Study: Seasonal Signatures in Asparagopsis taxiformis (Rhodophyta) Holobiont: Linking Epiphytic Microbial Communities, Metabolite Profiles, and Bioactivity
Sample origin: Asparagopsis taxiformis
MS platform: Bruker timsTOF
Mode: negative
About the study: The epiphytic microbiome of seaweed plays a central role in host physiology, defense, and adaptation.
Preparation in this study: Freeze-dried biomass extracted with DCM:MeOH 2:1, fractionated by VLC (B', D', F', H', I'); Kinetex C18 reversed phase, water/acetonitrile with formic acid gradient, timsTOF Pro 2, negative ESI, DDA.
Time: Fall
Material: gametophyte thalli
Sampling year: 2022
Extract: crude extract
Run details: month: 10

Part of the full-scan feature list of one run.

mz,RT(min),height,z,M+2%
638.7718,12.35,1.3e3,-,-
564.7925,12.36,2.0e3,-,-
476.8370,12.36,1.8e3,-,-
555.8092,12.36,1.4e3,-,-
196.9039,12.36,1.4e3,-,-
385.8699,12.36,1.2e3,-,-
449.8443,12.40,1.6e3,-,-
396.8622,12.43,1.8e3,-,-
670.7571,12.43,1.7e3,-,-
556.7998,12.45,1.8e3,-,-
397.8606,12.45,1.3e3,-,-
393.8581,12.48,1.5e3,-,-
450.8366,12.50,1.4e3,-,-
344.8782,12.52,1.2e3,-,-
500.8159,12.55,1.3e3,-,-
198.9370,12.59,1.4e3,-,-
224.9163,12.60,2.7e3,-,-
330.8802,12.60,1.9e3,-,-
304.9014,12.60,1.9e3,-,-
154.9477,12.60,1.6e3,-,-
452.8164,12.60,1.5e3,-,-
264.9087,12.62,3.1e3,-,-
370.8729,12.62,2.7e3,-,-
158.9443,12.84,1.7e3,-,-
176.9362,13.00,1.8e3,-,-
172.9579,13.00,1.2e3,-,-
198.9188,13.02,1.4e3,-,-
201.0260,13.07,1.9e3,-,-
246.9306,13.08,1.2e3,-,-
434.8449,13.12,1.2e3,-,-
436.8432,13.12,1.2e3,-,-
142.9962,13.17,1.4e3,-,-
260.8928,13.22,1.8e3,-,-
255.2336,13.26,1.1e3,-,-
217.0035,13.29,2.7e3,-,-
452.8136,13.38,1.3e3,-,-
330.8803,13.43,1.4e3,-,-
204.9711,13.44,1.9e3,-,-
346.8483,13.51,1.3e3,-,-
436.8428,13.55,1.6e3,-,-
246.9306,13.56,1.7e3,-,-
311.8932,13.56,1.5e3,-,-
458.8284,13.56,1.5e3,-,-
262.9079,13.56,1.2e3,-,-
288.8878,13.58,2.5e3,-,-
397.8603,13.58,1.6e3,-,-
500.8157,13.60,2.0e3,-,-
612.7970,13.60,1.9e3,-,-
156.9435,13.60,1.6e3,-,-
344.8779,13.60,1.5e3,-,-
506.8328,13.62,2.8e3,-,-
417.8580,13.62,1.8e3,-,-
291.8965,13.62,1.5e3,-,-
522.8075,13.62,1.3e3,-,-
347.8868,13.63,2.0e3,-,-
310.9358,13.63,1.7e3,-,-
367.8831,13.63,1.7e3,-,-
416.9000,13.63,1.3e3,-,-
450.8388,13.63,1.1e3,-,-
364.8748,13.65,1.6e3,-,-
546.8253,13.65,1.3e3,-,-
246.9427,13.67,1.4e3,-,-
299.0447,13.69,2.8e3,-,-
376.9071,13.69,1.6e3,-,-
512.9812,13.71,1.9e3,-,-
447.0095,13.71,1.4e3,-,-
407.0161,13.73,2.2e3,-,-
309.1716,13.73,1.9e3,-,-
184.9682,13.75,1.4e3,-,-
244.9063,13.83,3.1e3,-,-
166.9576,13.83,1.9e3,-,-
306.8980,13.83,1.5e3,-,-
540.8131,13.83,1.3e3,-,-
416.8426,13.84,3.0e3,-,-
456.8352,13.84,2.3e3,-,-
118.9518,13.84,1.9e3,-,-
284.8677,13.84,1.5e3,-,-
522.8063,13.84,1.3e3,-,-
434.8473,13.86,2.5e3,-,-
244.8752,13.88,2.6e3,-,-
297.1533,13.93,2.0e3,-,-
328.1697,13.95,2.1e3,-,-
206.1558,13.98,3.2e3,-,-
392.8560,13.98,1.7e3,-,-
171.1392,14.00,1.8e3,-,-
178.9031,14.09,1.8e3,-,-
138.9106,14.10,2.0e3,-,-
339.2004,14.16,2.7e3,-,-
119.9471,14.16,1.4e3,-,-
274.1818,14.17,2.0e3,-,-
473.2835,14.21,3.2e3,-,-
180.9266,14.21,2.0e3,-,-
469.2394,14.24,1.9e3,-,-
419.1517,14.28,1.8e3,-,-
443.1419,14.31,1.9e3,-,-
327.1800,14.31,1.4e3,-,-
119.9469,14.31,1.1e3,-,-
343.2679,14.33,1.7e3,-,-
534.3537,14.33,1.3e3,-,-
409.2652,14.38,3.0e3,-,-
453.2706,14.41,2.4e3,-,-
700.3244,14.41,1.4e3,-,-
307.1958,14.43,1.7e3,-,-
100.9337,14.43,1.6e3,-,-
449.2945,14.43,1.5e3,-,-
444.2444,14.45,3.1e3,-,-
677.5500,14.45,3.0e3,-,-
701.5941,14.45,2.4e3,-,-
489.2683,14.45,1.5e3,-,-
519.3907,14.46,2.4e3,-,-
116.9629,14.46,1.3e3,-,-
642.5770,14.46,1.1e3,-,-
213.1865,14.48,2.0e3,-,-
327.1798,14.48,1.4e3,-,-
140.9784,14.48,1.3e3,-,-
511.3602,14.50,3.1e3,-,-
617.4825,14.50,2.0e3,-,-
587.3390,14.50,1.4e3,-,-
533.3521,14.52,3.1e3,-,-
375.2937,14.52,2.5e3,-,-
465.2240,14.52,1.8e3,-,-
534.4091,14.53,2.0e3,-,-
678.5519,14.53,1.8e3,-,-
510.3644,14.55,3.0e3,-,-
467.2312,14.55,2.5e3,-,-
255.2329,14.55,2.1e3,-,-
679.5491,14.55,1.7e3,-,-
468.2891,14.55,1.7e3,-,-
221.0673,14.55,1.7e3,-,-
261.0600,14.57,2.1e3,-,-
641.5738,14.57,2.0e3,-,-
184.8636,14.57,1.5e3,-,-
429.2475,14.58,3.3e3,-,-
690.2834,14.60,1.4e3,-,-
239.2017,14.64,3.0e3,-,-
156.9549,14.64,1.8e3,-,-
172.9582,14.68,2.5e3,-,-
119.9470,14.69,1.5e3,-,-
134.8948,14.75,2.0e3,-,-
240.0789,14.75,1.5e3,-,-
248.8951,14.78,1.5e3,-,-
